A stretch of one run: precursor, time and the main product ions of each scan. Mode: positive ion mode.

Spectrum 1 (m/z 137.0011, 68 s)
| m/z | rel. int. |
|---|---|
| 91.059 | 6 |
| 97.034 | 8 |
| 97.995 | 31 |
| 99.139 | 8 |
| 100.006 | 6 |
| 101.004 | 8 |
| 107.000 | 86 |
| 108.000 | 8 |
| 109.018 | 11 |
| 110.009 | 8 |
| 114.986 | 8 |
| 115.980 | 7 |
| 116.005 | 100 |
| 116.908 | 6 |
| 117.009 | 8 |
| 117.933 | 6 |
| 118.016 | 8 |
| 119.000 | 6 |
| 119.050 | 8 |
| 121.974 | 6 |
| 123.998 | 12 |
| 124.117 | 6 |
| 125.012 | 14 |
| 129.014 | 8 |
| 132.938 | 6 |
| 134.977 | 28 |

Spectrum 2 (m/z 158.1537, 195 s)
| m/z | rel. int. |
|---|---|
| 58.950 | 4 |
| 72.017 | 4 |
| 97.996 | 11 |
| 101.002 | 5 |
| 102.067 | 4 |
| 102.091 | 9 |
| 103.095 | 4 |
| 106.962 | 5 |
| 107.000 | 18 |
| 108.856 | 4 |
| 111.080 | 4 |
| 115.970 | 4 |
| 116.007 | 5 |
| 116.972 | 4 |
| 117.938 | 5 |
| 124.026 | 4 |
| 125.006 | 4 |
| 132.019 | 5 |
| 132.040 | 5 |
| 133.030 | 4 |
| 134.979 | 4 |
| 135.011 | 5 |
| 136.042 | 4 |
| 138.001 | 11 |
| 139.967 | 4 |
| 140.993 | 4 |
| 142.023 | 4 |
| 143.980 | 6 |
| 144.070 | 5 |
| 146.086 | 5 |
| 150.954 | 5 |
| 154.033 | 4 |
| 158.153 | 100 |

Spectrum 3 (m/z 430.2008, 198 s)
| m/z | rel. int. |
|---|---|
| 158.963 | 2 |
| 163.127 | 2 |
| 185.134 | 2 |
| 203.103 | 2 |
| 214.915 | 2 |
| 217.100 | 2 |
| 226.945 | 4 |
| 231.140 | 2 |
| 250.041 | 2 |
| 254.120 | 3 |
| 268.927 | 3 |
| 274.876 | 3 |
| 277.950 | 2 |
| 278.910 | 2 |
| 282.897 | 2 |
| 284.230 | 3 |
| 286.890 | 2 |
| 289.055 | 2 |
| 290.949 | 2 |
| 300.908 | 2 |
| 315.865 | 3 |
| 319.224 | 2 |
| 330.071 | 3 |
| 336.903 | 3 |
| 350.107 | 2 |
| 351.061 | 2 |
| 354.062 | 2 |
| 367.122 | 2 |
| 371.866 | 2 |
| 391.224 | 3 |
| 395.223 | 4 |
| 396.255 | 2 |
| 408.884 | 2 |
| 427.112 | 2 |
| 427.172 | 4 |
| 430.202 | 100 |

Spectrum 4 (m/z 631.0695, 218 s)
| m/z | rel. int. |
|---|---|
| 129.054 | 8 |
| 135.054 | 9 |
| 155.018 | 9 |
| 166.063 | 10 |
| 211.099 | 8 |
| 218.110 | 8 |
| 220.929 | 8 |
| 226.947 | 10 |
| 239.142 | 8 |
| 244.188 | 8 |
| 278.057 | 12 |
| 288.926 | 8 |
| 377.100 | 8 |
| 390.248 | 8 |
| 400.194 | 8 |
| 411.250 | 9 |
| 454.235 | 8 |
| 458.840 | 10 |
| 466.105 | 23 |
| 468.106 | 12 |
| 470.777 | 8 |
| 475.291 | 10 |
| 480.037 | 8 |
| 481.826 | 9 |
| 495.030 | 9 |
| 508.080 | 8 |
| 524.968 | 8 |
| 528.778 | 8 |
| 563.894 | 9 |
| 574.573 | 8 |
| 589.133 | 9 |
| 595.094 | 32 |
| 596.097 | 9 |
| 597.094 | 21 |
| 598.081 | 8 |
| 631.069 | 100 |

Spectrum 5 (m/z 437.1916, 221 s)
| m/z | rel. int. |
|---|---|
| 131.072 | 11 |
| 133.066 | 11 |
| 140.056 | 8 |
| 168.047 | 10 |
| 175.040 | 8 |
| 209.111 | 10 |
| 240.909 | 8 |
| 241.218 | 8 |
| 248.069 | 9 |
| 253.138 | 11 |
| 292.932 | 9 |
| 296.187 | 8 |
| 301.188 | 8 |
| 305.176 | 10 |
| 308.950 | 10 |
| 323.143 | 8 |
| 326.896 | 11 |
| 332.922 | 11 |
| 357.079 | 8 |
| 359.177 | 9 |
| 370.181 | 9 |
| 377.219 | 10 |
| 378.930 | 10 |
| 387.873 | 10 |
| 398.226 | 11 |
| 406.000 | 11 |
| 406.202 | 29 |
| 408.256 | 9 |
| 417.273 | 8 |
| 419.215 | 10 |
| 421.447 | 9 |
| 424.086 | 8 |
| 428.524 | 14 |
| 435.235 | 11 |
| 435.290 | 11 |
| 437.191 | 100 |

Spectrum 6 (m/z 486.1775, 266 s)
| m/z | rel. int. |
|---|---|
| 197.154 | 7 |
| 204.054 | 7 |
| 206.115 | 8 |
| 211.105 | 9 |
| 214.916 | 6 |
| 218.102 | 8 |
| 220.938 | 7 |
| 226.948 | 8 |
| 243.132 | 9 |
| 269.960 | 10 |
| 274.973 | 7 |
| 278.213 | 8 |
| 282.201 | 9 |
| 293.171 | 7 |
| 300.225 | 8 |
| 303.895 | 7 |
| 323.219 | 9 |
| 325.897 | 9 |
| 332.966 | 9 |
| 349.151 | 9 |
| 357.219 | 8 |
| 364.861 | 10 |
| 367.882 | 10 |
| 370.892 | 7 |
| 388.972 | 8 |
| 408.217 | 9 |
| 412.503 | 10 |
| 415.937 | 8 |
| 418.875 | 7 |
| 428.405 | 8 |
| 438.773 | 7 |
| 442.667 | 7 |
| 455.853 | 8 |
| 484.176 | 9 |
| 484.294 | 7 |
| 486.179 | 100 |

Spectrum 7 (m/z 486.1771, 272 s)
| m/z | rel. int. |
|---|---|
| 121.109 | 1 |
| 174.138 | 1 |
| 214.216 | 1 |
| 232.031 | 1 |
| 235.127 | 1 |
| 237.060 | 1 |
| 254.094 | 4 |
| 256.082 | 1 |
| 257.091 | 1 |
| 278.222 | 1 |
| 296.266 | 2 |
| 332.958 | 1 |
| 343.127 | 1 |
| 343.772 | 1 |
| 344.189 | 1 |
| 368.882 | 2 |
| 368.917 | 1 |
| 371.398 | 1 |
| 381.277 | 1 |
| 392.745 | 1 |
| 392.859 | 1 |
| 404.814 | 1 |
| 409.387 | 1 |
| 411.912 | 1 |
| 419.255 | 1 |
| 421.222 | 1 |
| 422.812 | 1 |
| 424.187 | 1 |
| 428.853 | 1 |
| 451.119 | 1 |
| 463.799 | 1 |
| 474.801 | 1 |
| 483.295 | 1 |
| 483.466 | 1 |
| 484.163 | 1 |
| 486.179 | 100 |

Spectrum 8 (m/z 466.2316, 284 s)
| m/z | rel. int. |
|---|---|
| 109.999 | 2 |
| 142.085 | 2 |
| 149.131 | 2 |
| 158.968 | 2 |
| 176.999 | 3 |
| 181.001 | 2 |
| 188.051 | 2 |
| 197.137 | 2 |
| 204.131 | 2 |
| 217.062 | 2 |
| 234.145 | 9 |
| 271.113 | 2 |
| 288.142 | 2 |
| 293.873 | 2 |
| 305.886 | 2 |
| 306.148 | 2 |
| 328.305 | 2 |
| 346.401 | 2 |
| 347.769 | 2 |
| 351.845 | 2 |
| 368.791 | 2 |
| 369.120 | 2 |
| 371.012 | 2 |
| 378.032 | 2 |
| 380.901 | 2 |
| 407.924 | 2 |
| 423.161 | 2 |
| 430.062 | 2 |
| 446.185 | 2 |
| 447.016 | 2 |
| 447.201 | 2 |
| 448.199 | 2 |
| 453.328 | 2 |
| 456.367 | 2 |
| 464.185 | 3 |
| 466.233 | 100 |

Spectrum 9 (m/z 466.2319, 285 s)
| m/z | rel. int. |
|---|---|
| 163.074 | 1 |
| 189.098 | 1 |
| 195.067 | 1 |
| 198.077 | 1 |
| 214.962 | 1 |
| 219.100 | 1 |
| 222.934 | 1 |
| 234.145 | 6 |
| 235.121 | 1 |
| 239.102 | 1 |
| 240.955 | 1 |
| 272.125 | 1 |
| 276.185 | 1 |
| 277.327 | 1 |
| 311.867 | 1 |
| 313.176 | 1 |
| 318.886 | 1 |
| 319.238 | 1 |
| 328.951 | 1 |
| 350.898 | 1 |
| 383.921 | 1 |
| 384.054 | 1 |
| 391.945 | 1 |
| 392.150 | 1 |
| 396.136 | 1 |
| 399.101 | 1 |
| 405.928 | 1 |
| 420.830 | 1 |
| 427.664 | 1 |
| 429.204 | 1 |
| 442.193 | 1 |
| 446.193 | 2 |
| 451.694 | 1 |
| 463.024 | 1 |
| 463.247 | 1 |
| 466.233 | 100 |

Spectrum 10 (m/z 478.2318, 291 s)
| m/z | rel. int. |
|---|---|
| 166.002 | 2 |
| 213.884 | 2 |
| 226.951 | 2 |
| 253.987 | 2 |
| 254.082 | 2 |
| 272.342 | 2 |
| 285.133 | 2 |
| 293.199 | 2 |
| 311.930 | 2 |
| 343.953 | 2 |
| 351.132 | 2 |
| 362.125 | 2 |
| 362.864 | 2 |
| 370.149 | 3 |
| 383.971 | 2 |
| 387.151 | 2 |
| 389.140 | 2 |
| 391.157 | 2 |
| 392.926 | 2 |
| 393.162 | 2 |
| 398.866 | 2 |
| 399.251 | 2 |
| 405.259 | 2 |
| 408.840 | 2 |
| 409.863 | 2 |
| 412.223 | 3 |
| 420.173 | 2 |
| 428.176 | 2 |
| 432.207 | 2 |
| 435.224 | 2 |
| 440.141 | 2 |
| 461.239 | 2 |
| 476.214 | 2 |
| 476.332 | 3 |
| 476.416 | 2 |
| 478.234 | 100 |

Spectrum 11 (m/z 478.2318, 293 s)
| m/z | rel. int. |
|---|---|
| 200.203 | 2 |
| 214.108 | 4 |
| 214.918 | 3 |
| 222.040 | 3 |
| 252.161 | 2 |
| 252.787 | 3 |
| 273.177 | 3 |
| 281.065 | 3 |
| 338.739 | 2 |
| 338.899 | 3 |
| 340.955 | 3 |
| 343.035 | 3 |
| 346.835 | 3 |
| 349.032 | 3 |
| 349.237 | 3 |
| 364.173 | 3 |
| 368.894 | 3 |
| 376.880 | 3 |
| 392.185 | 3 |
| 409.021 | 3 |
| 410.117 | 3 |
| 410.232 | 3 |
| 426.750 | 3 |
| 432.145 | 4 |
| 432.186 | 3 |
| 433.175 | 3 |
| 442.265 | 3 |
| 442.830 | 3 |
| 444.075 | 4 |
| 448.683 | 3 |
| 448.860 | 3 |
| 469.965 | 4 |
| 471.161 | 2 |
| 476.244 | 2 |
| 476.279 | 4 |
| 478.233 | 100 |

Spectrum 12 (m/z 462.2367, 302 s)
| m/z | rel. int. |
|---|---|
| 158.970 | 5 |
| 204.965 | 6 |
| 219.090 | 7 |
| 219.972 | 7 |
| 222.117 | 7 |
| 250.785 | 6 |
| 267.096 | 5 |
| 271.138 | 7 |
| 321.893 | 5 |
| 326.260 | 7 |
| 328.890 | 6 |
| 329.684 | 5 |
| 331.936 | 5 |
| 337.017 | 5 |
| 380.004 | 8 |
| 383.375 | 5 |
| 385.236 | 5 |
| 406.213 | 5 |
| 407.032 | 8 |
| 409.658 | 7 |
| 413.016 | 6 |
| 419.994 | 5 |
| 428.738 | 5 |
| 431.260 | 5 |
| 432.824 | 5 |
| 435.320 | 5 |
| 446.254 | 5 |
| 454.346 | 5 |
| 458.261 | 6 |
| 459.224 | 6 |
| 462.238 | 100 |

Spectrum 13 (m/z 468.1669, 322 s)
| m/z | rel. int. |
|---|---|
| 113.938 | 2 |
| 159.076 | 2 |
| 194.933 | 2 |
| 219.093 | 1 |
| 235.136 | 2 |
| 269.012 | 2 |
| 307.231 | 1 |
| 312.901 | 2 |
| 337.890 | 2 |
| 356.910 | 2 |
| 374.249 | 2 |
| 377.127 | 2 |
| 385.236 | 2 |
| 393.151 | 2 |
| 394.913 | 2 |
| 397.254 | 2 |
| 412.227 | 2 |
| 412.296 | 2 |
| 414.869 | 2 |
| 424.053 | 2 |
| 427.849 | 2 |
| 428.277 | 2 |
| 428.429 | 2 |
| 430.136 | 2 |
| 438.213 | 2 |
| 441.140 | 2 |
| 447.154 | 2 |
| 450.793 | 2 |
| 458.073 | 2 |
| 461.192 | 2 |
| 464.652 | 2 |
| 466.020 | 2 |
| 466.147 | 2 |
| 466.227 | 2 |
| 466.550 | 2 |
| 468.168 | 100 |

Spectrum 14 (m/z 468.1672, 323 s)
| m/z | rel. int. |
|---|---|
| 135.053 | 2 |
| 188.964 | 1 |
| 270.984 | 1 |
| 308.010 | 1 |
| 318.235 | 1 |
| 335.863 | 1 |
| 337.934 | 1 |
| 345.165 | 1 |
| 350.137 | 1 |
| 350.901 | 1 |
| 352.906 | 1 |
| 352.936 | 1 |
| 355.730 | 1 |
| 358.231 | 1 |
| 358.894 | 1 |
| 359.271 | 1 |
| 371.689 | 1 |
| 383.285 | 1 |
| 386.119 | 1 |
| 386.910 | 1 |
| 389.211 | 1 |
| 390.896 | 1 |
| 419.178 | 1 |
| 419.504 | 1 |
| 432.192 | 1 |
| 442.192 | 1 |
| 446.216 | 1 |
| 447.095 | 1 |
| 447.221 | 1 |
| 448.316 | 1 |
| 448.831 | 1 |
| 452.142 | 1 |
| 460.031 | 1 |
| 465.897 | 1 |
| 466.531 | 2 |
| 468.168 | 100 |

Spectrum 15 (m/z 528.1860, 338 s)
| m/z | rel. int. |
|---|---|
| 101.056 | 2 |
| 131.040 | 3 |
| 157.041 | 2 |
| 190.070 | 2 |
| 191.062 | 2 |
| 195.150 | 2 |
| 249.940 | 2 |
| 257.954 | 2 |
| 312.187 | 2 |
| 316.849 | 2 |
| 339.384 | 2 |
| 371.167 | 2 |
| 373.760 | 2 |
| 373.929 | 2 |
| 390.908 | 2 |
| 392.894 | 2 |
| 404.846 | 2 |
| 415.198 | 2 |
| 421.262 | 2 |
| 430.425 | 2 |
| 448.176 | 2 |
| 456.294 | 2 |
| 467.879 | 2 |
| 468.167 | 6 |
| 470.160 | 6 |
| 471.167 | 3 |
| 472.173 | 2 |
| 476.889 | 3 |
| 486.116 | 2 |
| 490.236 | 2 |
| 495.308 | 2 |
| 496.177 | 2 |
| 500.210 | 2 |
| 510.473 | 2 |
| 524.366 | 2 |
| 528.190 | 100 |

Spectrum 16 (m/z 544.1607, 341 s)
| m/z | rel. int. |
|---|---|
| 120.984 | 3 |
| 135.055 | 4 |
| 158.965 | 5 |
| 163.993 | 3 |
| 227.956 | 3 |
| 243.933 | 3 |
| 262.929 | 3 |
| 296.084 | 3 |
| 299.105 | 3 |
| 336.930 | 3 |
| 364.842 | 3 |
| 384.771 | 4 |
| 430.809 | 4 |
| 431.855 | 4 |
| 435.270 | 3 |
| 441.762 | 3 |
| 456.201 | 3 |
| 459.838 | 4 |
| 460.855 | 3 |
| 472.276 | 3 |
| 477.037 | 4 |
| 482.071 | 3 |
| 498.491 | 3 |
| 498.992 | 3 |
| 499.988 | 3 |
| 505.311 | 3 |
| 505.709 | 3 |
| 510.005 | 4 |
| 515.314 | 3 |
| 519.116 | 3 |
| 539.837 | 3 |
| 541.980 | 3 |
| 544.163 | 100 |

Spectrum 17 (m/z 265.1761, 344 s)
| m/z | rel. int. |
|---|---|
| 121.098 | 7 |
| 128.953 | 6 |
| 133.101 | 6 |
| 141.069 | 7 |
| 156.103 | 7 |
| 156.137 | 5 |
| 164.973 | 7 |
| 175.108 | 7 |
| 176.893 | 8 |
| 177.118 | 6 |
| 179.153 | 7 |
| 183.152 | 6 |
| 191.211 | 6 |
| 194.131 | 8 |
| 196.785 | 6 |
| 200.925 | 6 |
| 219.158 | 6 |
| 219.208 | 6 |
| 221.939 | 6 |
| 245.228 | 6 |
| 246.151 | 8 |
| 249.220 | 7 |
| 263.129 | 24 |
| 263.155 | 8 |
| 263.197 | 8 |
| 263.250 | 6 |
| 265.177 | 100 |

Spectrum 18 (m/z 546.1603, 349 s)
| m/z | rel. int. |
|---|---|
| 140.142 | 7 |
| 210.100 | 8 |
| 214.102 | 7 |
| 218.928 | 8 |
| 261.113 | 9 |
| 293.211 | 7 |
| 301.091 | 8 |
| 305.170 | 7 |
| 320.662 | 8 |
| 326.911 | 7 |
| 350.968 | 9 |
| 373.157 | 7 |
| 378.857 | 7 |
| 390.209 | 7 |
| 407.156 | 7 |
| 428.871 | 7 |
| 433.155 | 8 |
| 443.287 | 7 |
| 448.059 | 8 |
| 452.858 | 7 |
| 480.377 | 7 |
| 480.840 | 7 |
| 483.400 | 7 |
| 497.033 | 8 |
| 498.267 | 12 |
| 505.088 | 7 |
| 505.222 | 7 |
| 520.205 | 8 |
| 538.506 | 8 |
| 544.016 | 11 |
| 544.163 | 100 |
| 544.469 | 5 |
| 546.161 | 71 |

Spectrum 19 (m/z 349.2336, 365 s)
| m/z | rel. int. |
|---|---|
| 158.968 | 7 |
| 166.071 | 7 |
| 171.014 | 6 |
| 180.038 | 7 |
| 186.926 | 7 |
| 196.138 | 8 |
| 219.173 | 7 |
| 231.065 | 7 |
| 235.097 | 9 |
| 235.130 | 11 |
| 237.109 | 7 |
| 267.063 | 9 |
| 269.966 | 9 |
| 277.019 | 13 |
| 278.893 | 7 |
| 283.150 | 6 |
| 284.883 | 8 |
| 292.057 | 8 |
| 293.065 | 7 |
| 293.126 | 6 |
| 294.139 | 7 |
| 306.116 | 7 |
| 307.154 | 7 |
| 312.866 | 8 |
| 313.038 | 8 |
| 317.055 | 7 |
| 329.185 | 8 |
| 335.057 | 10 |
| 342.917 | 7 |
| 347.185 | 9 |
| 349.233 | 100 |

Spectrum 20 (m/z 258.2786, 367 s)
| m/z | rel. int. |
|---|---|
| 97.100 | 3 |
| 106.138 | 6 |
| 107.965 | 3 |
| 108.089 | 4 |
| 177.948 | 3 |
| 178.980 | 3 |
| 180.990 | 4 |
| 183.042 | 4 |
| 184.985 | 3 |
| 186.923 | 4 |
| 189.060 | 3 |
| 195.150 | 3 |
| 207.190 | 3 |
| 212.893 | 3 |
| 214.184 | 4 |
| 214.913 | 3 |
| 215.085 | 3 |
| 217.990 | 5 |
| 222.895 | 4 |
| 239.182 | 5 |
| 240.276 | 6 |
| 247.092 | 4 |
| 256.226 | 3 |
| 256.263 | 4 |
| 256.303 | 22 |
| 258.279 | 100 |

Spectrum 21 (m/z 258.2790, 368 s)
| m/z | rel. int. |
|---|---|
| 79.976 | 3 |
| 97.098 | 4 |
| 124.122 | 3 |
| 137.114 | 3 |
| 140.960 | 3 |
| 143.960 | 3 |
| 143.999 | 3 |
| 178.078 | 3 |
| 178.991 | 4 |
| 179.963 | 3 |
| 183.033 | 4 |
| 183.122 | 3 |
| 184.974 | 4 |
| 186.040 | 3 |
| 188.024 | 3 |
| 188.980 | 3 |
| 201.871 | 4 |
| 206.035 | 4 |
| 210.114 | 4 |
| 215.029 | 3 |
| 215.076 | 3 |
| 216.195 | 4 |
| 223.207 | 3 |
| 226.097 | 4 |
| 226.160 | 4 |
| 234.819 | 3 |
| 238.269 | 3 |
| 240.273 | 3 |
| 252.293 | 3 |
| 256.261 | 9 |
| 256.298 | 23 |
| 258.279 | 100 |

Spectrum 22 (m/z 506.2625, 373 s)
| m/z | rel. int. |
|---|---|
| 50.052 | 1 |
| 106.857 | 1 |
| 108.866 | 1 |
| 136.077 | 1 |
| 164.107 | 8 |
| 166.081 | 1 |
| 179.153 | 1 |
| 192.100 | 5 |
| 193.102 | 1 |
| 203.023 | 1 |
| 210.117 | 2 |
| 233.096 | 1 |
| 244.107 | 1 |
| 250.161 | 1 |
| 254.930 | 1 |
| 292.121 | 1 |
| 301.965 | 1 |
| 330.229 | 1 |
| 370.268 | 1 |
| 373.910 | 1 |
| 387.179 | 1 |
| 405.358 | 1 |
| 409.274 | 1 |
| 434.238 | 1 |
| 436.235 | 1 |
| 436.657 | 1 |
| 437.472 | 1 |
| 442.000 | 1 |
| 447.827 | 1 |
| 448.175 | 1 |
| 449.184 | 1 |
| 453.132 | 1 |
| 463.134 | 1 |
| 478.275 | 1 |
| 488.247 | 2 |
| 506.263 | 100 |

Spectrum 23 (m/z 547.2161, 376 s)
| m/z | rel. int. |
|---|---|
| 101.950 | 41 |
| 121.065 | 36 |
| 138.053 | 34 |
| 162.972 | 40 |
| 199.087 | 44 |
| 205.125 | 26 |
| 239.016 | 54 |
| 259.110 | 37 |
| 274.771 | 35 |
| 303.146 | 42 |
| 326.914 | 36 |
| 330.353 | 36 |
| 331.174 | 37 |
| 353.194 | 35 |
| 362.921 | 45 |
| 369.693 | 37 |
| 387.133 | 36 |
| 405.932 | 40 |
| 432.211 | 41 |
| 464.240 | 38 |
| 465.226 | 33 |
| 467.333 | 49 |
| 471.282 | 37 |
| 472.809 | 48 |
| 484.178 | 41 |
| 494.977 | 40 |
| 498.152 | 36 |
| 526.442 | 33 |
| 528.902 | 48 |
| 529.373 | 32 |
| 544.186 | 60 |
| 545.211 | 100 |
| 547.217 | 83 |

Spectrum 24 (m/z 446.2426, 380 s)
| m/z | rel. int. |
|---|---|
| 75.956 | 1 |
| 116.051 | 1 |
| 128.957 | 1 |
| 149.019 | 1 |
| 173.996 | 1 |
| 194.942 | 1 |
| 214.080 | 1 |
| 260.721 | 1 |
| 297.222 | 1 |
| 320.263 | 1 |
| 333.293 | 1 |
| 349.177 | 1 |
| 350.018 | 1 |
| 371.168 | 1 |
| 371.287 | 1 |
| 375.256 | 1 |
| 375.907 | 1 |
| 400.892 | 1 |
| 403.976 | 1 |
| 418.335 | 1 |
| 420.255 | 1 |
| 426.179 | 1 |
| 436.275 | 1 |
| 438.194 | 1 |
| 440.776 | 1 |
| 442.190 | 1 |
| 443.369 | 1 |
| 446.244 | 100 |

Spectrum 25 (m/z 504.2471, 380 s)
| m/z | rel. int. |
|---|---|
| 107.090 | 2 |
| 121.070 | 2 |
| 159.116 | 2 |
| 164.105 | 3 |
| 165.113 | 2 |
| 166.083 | 2 |
| 167.076 | 2 |
| 170.159 | 2 |
| 183.012 | 3 |
| 185.847 | 2 |
| 192.100 | 4 |
| 199.093 | 2 |
| 247.223 | 2 |
| 250.145 | 2 |
| 290.919 | 2 |
| 292.227 | 2 |
| 297.772 | 2 |
| 321.186 | 2 |
| 324.946 | 2 |
| 325.811 | 2 |
| 336.900 | 2 |
| 338.893 | 2 |
| 359.202 | 2 |
| 371.233 | 3 |
| 426.290 | 2 |
| 433.776 | 2 |
| 443.312 | 2 |
| 444.222 | 3 |
| 458.167 | 2 |
| 486.359 | 2 |
| 490.264 | 2 |
| 499.228 | 2 |
| 500.233 | 2 |
| 501.307 | 2 |
| 502.403 | 2 |
| 504.250 | 100 |

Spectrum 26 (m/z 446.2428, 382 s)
| m/z | rel. int. |
|---|---|
| 110.120 | 1 |
| 134.072 | 1 |
| 158.892 | 1 |
| 188.035 | 1 |
| 224.192 | 1 |
| 238.118 | 1 |
| 266.115 | 1 |
| 276.873 | 1 |
| 284.754 | 1 |
| 285.738 | 1 |
| 318.808 | 1 |
| 333.278 | 1 |
| 349.858 | 1 |
| 359.324 | 1 |
| 365.157 | 1 |
| 375.249 | 1 |
| 379.981 | 1 |
| 383.172 | 1 |
| 391.724 | 1 |
| 393.684 | 1 |
| 397.206 | 1 |
| 401.167 | 1 |
| 407.678 | 1 |
| 408.277 | 1 |
| 411.476 | 1 |
| 442.311 | 1 |
| 446.243 | 100 |

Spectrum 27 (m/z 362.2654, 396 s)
| m/z | rel. int. |
|---|---|
| 132.165 | 5 |
| 158.965 | 9 |
| 159.083 | 5 |
| 214.105 | 7 |
| 214.915 | 5 |
| 222.149 | 5 |
| 226.950 | 12 |
| 233.114 | 9 |
| 235.151 | 7 |
| 249.120 | 4 |
| 263.126 | 5 |
| 272.893 | 5 |
| 283.083 | 5 |
| 286.310 | 10 |
| 287.065 | 6 |
| 289.986 | 7 |
| 300.930 | 7 |
| 302.245 | 100 |
| 302.841 | 4 |
| 303.246 | 19 |
| 303.878 | 6 |
| 304.248 | 5 |
| 308.795 | 6 |
| 322.049 | 6 |
| 329.207 | 5 |
| 330.099 | 5 |
| 331.072 | 6 |
| 334.136 | 7 |
| 338.905 | 5 |
| 346.271 | 5 |
| 353.777 | 5 |
| 360.232 | 4 |
| 360.305 | 5 |
| 362.265 | 56 |

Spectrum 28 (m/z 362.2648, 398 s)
| m/z | rel. int. |
|---|---|
| 82.036 | 3 |
| 125.079 | 3 |
| 158.966 | 4 |
| 163.020 | 2 |
| 179.065 | 2 |
| 221.074 | 3 |
| 226.948 | 4 |
| 232.079 | 2 |
| 234.152 | 3 |
| 246.173 | 2 |
| 247.161 | 2 |
| 250.110 | 2 |
| 255.977 | 2 |
| 267.226 | 2 |
| 275.078 | 3 |
| 275.933 | 2 |
| 277.927 | 3 |
| 277.950 | 2 |
| 282.250 | 2 |
| 284.878 | 2 |
| 286.314 | 8 |
| 287.035 | 2 |
| 290.108 | 3 |
| 292.911 | 3 |
| 293.948 | 2 |
| 300.887 | 2 |
| 302.246 | 100 |
| 303.248 | 20 |
| 304.249 | 4 |
| 306.008 | 3 |
| 319.224 | 3 |
| 321.850 | 3 |
| 343.234 | 2 |
| 360.239 | 4 |
| 362.264 | 28 |

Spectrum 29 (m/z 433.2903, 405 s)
| m/z | rel. int. |
|---|---|
| 115.073 | 6 |
| 117.076 | 6 |
| 137.026 | 6 |
| 158.970 | 4 |
| 160.928 | 5 |
| 202.955 | 4 |
| 207.141 | 4 |
| 226.952 | 15 |
| 228.886 | 5 |
| 270.312 | 5 |
| 275.058 | 4 |
| 286.091 | 5 |
| 289.143 | 6 |
| 294.936 | 6 |
| 307.220 | 5 |
| 308.097 | 5 |
| 341.161 | 6 |
| 350.897 | 5 |
| 357.154 | 4 |
| 362.844 | 5 |
| 367.736 | 5 |
| 374.199 | 5 |
| 388.190 | 5 |
| 403.869 | 4 |
| 421.128 | 6 |
| 421.201 | 7 |
| 424.889 | 5 |
| 429.719 | 6 |
| 430.327 | 4 |
| 431.156 | 5 |
| 431.268 | 4 |
| 431.780 | 5 |
| 433.292 | 100 |

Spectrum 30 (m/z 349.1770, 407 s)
| m/z | rel. int. |
|---|---|
| 120.077 | 5 |
| 144.852 | 5 |
| 161.130 | 5 |
| 174.816 | 6 |
| 181.049 | 5 |
| 186.923 | 5 |
| 194.114 | 5 |
| 203.074 | 6 |
| 233.935 | 7 |
| 236.095 | 5 |
| 253.781 | 10 |
| 267.128 | 5 |
| 267.164 | 6 |
| 269.028 | 6 |
| 270.314 | 9 |
| 271.334 | 8 |
| 300.263 | 6 |
| 300.918 | 5 |
| 302.886 | 7 |
| 304.259 | 5 |
| 304.905 | 5 |
| 306.140 | 5 |
| 307.262 | 5 |
| 308.275 | 7 |
| 329.886 | 5 |
| 334.223 | 6 |
| 347.190 | 6 |
| 347.220 | 4 |
| 347.279 | 8 |
| 349.177 | 100 |

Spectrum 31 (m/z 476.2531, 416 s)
| m/z | rel. int. |
|---|---|
| 111.076 | 2 |
| 132.079 | 2 |
| 135.081 | 2 |
| 145.071 | 2 |
| 148.074 | 3 |
| 163.075 | 2 |
| 185.056 | 2 |
| 189.923 | 2 |
| 200.119 | 2 |
| 220.932 | 2 |
| 250.259 | 2 |
| 256.139 | 2 |
| 257.239 | 2 |
| 264.122 | 2 |
| 272.934 | 2 |
| 274.900 | 2 |
| 278.211 | 5 |
| 301.710 | 2 |
| 315.717 | 2 |
| 342.361 | 2 |
| 350.889 | 2 |
| 354.966 | 2 |
| 360.886 | 4 |
| 368.134 | 3 |
| 381.301 | 2 |
| 389.188 | 2 |
| 400.068 | 2 |
| 417.083 | 2 |
| 426.171 | 2 |
| 429.188 | 2 |
| 445.242 | 2 |
| 452.143 | 2 |
| 473.360 | 5 |
| 474.283 | 2 |
| 474.346 | 3 |
| 476.256 | 100 |

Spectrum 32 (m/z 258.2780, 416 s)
| m/z | rel. int. |
|---|---|
| 66.918 | 6 |
| 92.038 | 5 |
| 96.087 | 6 |
| 101.936 | 5 |
| 135.118 | 5 |
| 141.091 | 6 |
| 141.159 | 6 |
| 143.863 | 6 |
| 148.000 | 6 |
| 155.073 | 6 |
| 163.150 | 6 |
| 177.975 | 5 |
| 184.236 | 5 |
| 187.103 | 5 |
| 188.980 | 5 |
| 189.175 | 5 |
| 191.836 | 6 |
| 193.084 | 5 |
| 197.026 | 5 |
| 202.984 | 6 |
| 204.931 | 6 |
| 207.171 | 5 |
| 212.124 | 6 |
| 218.002 | 5 |
| 219.020 | 5 |
| 219.214 | 5 |
| 240.267 | 5 |
| 256.095 | 7 |
| 256.184 | 7 |
| 256.264 | 7 |
| 256.302 | 6 |
| 258.280 | 100 |

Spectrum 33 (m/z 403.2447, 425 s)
| m/z | rel. int. |
|---|---|
| 133.984 | 4 |
| 158.965 | 5 |
| 170.907 | 4 |
| 205.059 | 4 |
| 212.913 | 5 |
| 243.207 | 5 |
| 265.148 | 5 |
| 270.978 | 5 |
| 271.151 | 5 |
| 275.154 | 5 |
| 282.913 | 5 |
| 289.147 | 5 |
| 291.096 | 4 |
| 293.235 | 5 |
| 302.253 | 4 |
| 305.904 | 4 |
| 315.102 | 5 |
| 321.012 | 6 |
| 327.912 | 5 |
| 344.877 | 5 |
| 346.064 | 4 |
| 352.850 | 6 |
| 363.012 | 4 |
| 363.182 | 4 |
| 374.304 | 4 |
| 382.141 | 5 |
| 384.179 | 4 |
| 388.881 | 3 |
| 398.243 | 4 |
| 399.292 | 5 |
| 401.223 | 7 |
| 401.273 | 4 |
| 403.247 | 100 |

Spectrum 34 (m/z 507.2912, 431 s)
| m/z | rel. int. |
|---|---|
| 177.089 | 7 |
| 199.146 | 5 |
| 203.177 | 6 |
| 222.141 | 8 |
| 254.076 | 5 |
| 288.933 | 11 |
| 290.922 | 5 |
| 294.931 | 6 |
| 311.280 | 6 |
| 315.215 | 5 |
| 339.825 | 6 |
| 340.129 | 5 |
| 340.893 | 5 |
| 341.205 | 11 |
| 350.871 | 5 |
| 351.815 | 6 |
| 361.694 | 6 |
| 363.114 | 6 |
| 371.176 | 5 |
| 375.020 | 6 |
| 379.915 | 7 |
| 405.663 | 7 |
| 405.784 | 5 |
| 425.124 | 6 |
| 446.847 | 5 |
| 451.140 | 5 |
| 459.954 | 6 |
| 465.287 | 6 |
| 474.433 | 6 |
| 475.268 | 14 |
| 476.291 | 5 |
| 479.771 | 5 |
| 489.273 | 5 |
| 504.335 | 12 |
| 504.807 | 5 |
| 507.295 | 100 |

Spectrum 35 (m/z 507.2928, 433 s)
| m/z | rel. int. |
|---|---|
| 123.084 | 7 |
| 129.070 | 7 |
| 135.083 | 7 |
| 145.102 | 5 |
| 183.085 | 7 |
| 201.153 | 6 |
| 205.064 | 6 |
| 206.155 | 7 |
| 235.143 | 7 |
| 254.073 | 6 |
| 265.177 | 7 |
| 291.116 | 6 |
| 294.941 | 7 |
| 301.178 | 6 |
| 304.891 | 8 |
| 341.218 | 10 |
| 342.217 | 8 |
| 343.182 | 7 |
| 371.168 | 9 |
| 410.322 | 6 |
| 424.271 | 6 |
| 437.223 | 6 |
| 439.331 | 6 |
| 442.160 | 6 |
| 465.176 | 6 |
| 468.896 | 6 |
| 474.355 | 6 |
| 475.265 | 13 |
| 477.981 | 6 |
| 482.836 | 7 |
| 494.817 | 9 |
| 504.311 | 8 |
| 504.824 | 8 |
| 505.311 | 7 |
| 505.772 | 6 |
| 507.291 | 100 |

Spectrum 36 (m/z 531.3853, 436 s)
| m/z | rel. int. |
|---|---|
| 207.136 | 7 |
| 233.078 | 6 |
| 245.917 | 8 |
| 256.910 | 6 |
| 261.901 | 6 |
| 270.996 | 7 |
| 323.243 | 6 |
| 330.917 | 8 |
| 374.923 | 6 |
| 392.873 | 8 |
| 392.902 | 12 |
| 394.885 | 6 |
| 394.920 | 7 |
| 399.891 | 7 |
| 401.254 | 10 |
| 411.988 | 6 |
| 417.220 | 6 |
| 437.515 | 5 |
| 459.262 | 7 |
| 463.206 | 5 |
| 465.051 | 7 |
| 465.166 | 5 |
| 484.893 | 6 |
| 487.315 | 6 |
| 496.864 | 6 |
| 503.295 | 6 |
| 509.996 | 6 |
| 521.285 | 5 |
| 522.704 | 7 |
| 528.512 | 6 |
| 529.125 | 6 |
| 529.265 | 6 |
| 529.316 | 5 |
| 529.363 | 6 |
| 531.386 | 100 |

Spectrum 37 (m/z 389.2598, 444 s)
| m/z | rel. int. |
|---|---|
| 74.898 | 10 |
| 148.104 | 8 |
| 150.031 | 9 |
| 158.110 | 7 |
| 195.147 | 10 |
| 221.180 | 8 |
| 250.177 | 7 |
| 262.175 | 100 |
| 275.883 | 8 |
| 279.175 | 8 |
| 344.192 | 8 |
| 345.145 | 10 |
| 349.172 | 5 |
| 355.290 | 8 |
| 359.214 | 7 |
| 374.300 | 22 |
| 387.280 | 10 |

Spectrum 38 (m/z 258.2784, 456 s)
| m/z | rel. int. |
|---|---|
| 59.901 | 5 |
| 88.982 | 6 |
| 108.097 | 5 |
| 129.138 | 4 |
| 141.841 | 5 |
| 170.917 | 6 |
| 178.985 | 4 |
| 185.037 | 4 |
| 188.994 | 4 |
| 192.943 | 5 |
| 199.182 | 5 |
| 199.801 | 4 |
| 200.206 | 6 |
| 218.848 | 5 |
| 219.901 | 5 |
| 234.962 | 4 |
| 238.133 | 5 |
| 241.103 | 4 |
| 252.957 | 5 |
| 255.119 | 4 |
| 256.264 | 90 |
| 258.279 | 100 |

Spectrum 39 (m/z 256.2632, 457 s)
| m/z | rel. int. |
|---|---|
| 84.911 | 2 |
| 90.900 | 1 |
| 92.980 | 2 |
| 102.090 | 2 |
| 105.073 | 1 |
| 115.067 | 1 |
| 123.139 | 2 |
| 125.099 | 1 |
| 130.119 | 1 |
| 135.050 | 1 |
| 144.137 | 1 |
| 147.116 | 1 |
| 152.201 | 1 |
| 155.167 | 1 |
| 157.091 | 1 |
| 158.148 | 1 |
| 165.856 | 1 |
| 169.917 | 1 |
| 172.009 | 1 |
| 173.139 | 1 |
| 179.110 | 2 |
| 181.052 | 1 |
| 186.184 | 2 |
| 188.027 | 1 |
| 188.988 | 1 |
| 191.178 | 2 |
| 195.133 | 2 |
| 195.910 | 2 |
| 196.986 | 1 |
| 205.013 | 1 |
| 211.207 | 1 |
| 216.995 | 1 |
| 236.154 | 1 |
| 237.925 | 1 |
| 238.069 | 2 |
| 256.264 | 100 |

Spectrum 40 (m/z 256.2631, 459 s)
| m/z | rel. int. |
|---|---|
| 52.899 | 3 |
| 108.089 | 4 |
| 125.057 | 3 |
| 127.151 | 4 |
| 135.120 | 3 |
| 142.985 | 3 |
| 144.042 | 3 |
| 144.058 | 4 |
| 149.985 | 3 |
| 177.163 | 4 |
| 178.924 | 4 |
| 178.988 | 4 |
| 179.070 | 3 |
| 184.983 | 3 |
| 185.137 | 4 |
| 185.983 | 3 |
| 188.906 | 4 |
| 189.084 | 3 |
| 195.142 | 4 |
| 195.911 | 4 |
| 197.014 | 3 |
| 200.199 | 4 |
| 205.159 | 4 |
| 211.090 | 3 |
| 213.913 | 4 |
| 221.050 | 3 |
| 230.983 | 3 |
| 231.053 | 3 |
| 233.057 | 3 |
| 240.278 | 5 |
| 254.247 | 3 |
| 256.263 | 100 |

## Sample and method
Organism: Cyanobacteria
MS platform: maXis
Preparation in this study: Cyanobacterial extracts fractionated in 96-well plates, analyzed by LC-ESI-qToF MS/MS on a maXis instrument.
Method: LC-ESI-qToF MS/MS, maXis
Data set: Cyanobacteria
MassIVE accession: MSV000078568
